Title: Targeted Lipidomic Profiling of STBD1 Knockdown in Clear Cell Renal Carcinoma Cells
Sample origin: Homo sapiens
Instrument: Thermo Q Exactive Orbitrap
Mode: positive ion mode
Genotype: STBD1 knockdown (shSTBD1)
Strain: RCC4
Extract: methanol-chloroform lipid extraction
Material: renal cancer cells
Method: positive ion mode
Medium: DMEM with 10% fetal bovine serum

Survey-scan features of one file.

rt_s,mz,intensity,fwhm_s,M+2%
970,242.1203,3.4e4,34,-
970,239.1638,2.9e4,51,-
970,280.2351,2.8e4,58,-
970,265.0032,2.8e4,15,-
970,327.2892,2.8e4,15,-
970,557.4457,2.6e4,38,-
971,860.7702,5.1e5,10,-
971,865.7257,3.3e5,8,14
971,974.8168,2.0e5,18,-
971,979.7728,1.0e5,18,-
971,314.2769,4.1e4,37,-
971,267.2316,3.6e4,35,-
971,276.1957,3.6e4,50,-
971,213.1120,3.4e4,53,-
971,304.2997,3.2e4,53,-
971,497.4239,2.8e4,8,-
971,280.2633,2.4e4,11,-
973,971.7445,1.1e5,5,-
973,468.3899,9.8e4,104,-
973,932.7656,7.6e4,5,-
973,384.3340,7.3e4,8,-
973,600.4686,5.2e4,137,-
975,886.7860,2.9e5,14,-
976,274.2739,2.7e5,169,-
976,299.2577,2.6e5,8,-
976,556.4419,1.9e5,11,-
976,341.2321,1.1e5,9,-
976,267.1952,9.4e4,57,-
976,241.2158,9.4e4,30,-
978,902.7426,6.4e5,6,-
978,663.4541,5.6e5,200,-
978,906.8488,5.1e5,6,-
978,976.8338,4.6e5,11,-
978,892.7127,4.1e5,6,-
978,892.8295,3.8e5,8,-
978,1665.4900,3.6e5,4,-
978,327.2527,2.7e5,21,-
978,1002.8483,2.2e5,14,-
978,482.4056,2.1e5,305,-
978,279.2318,2.0e5,245,-
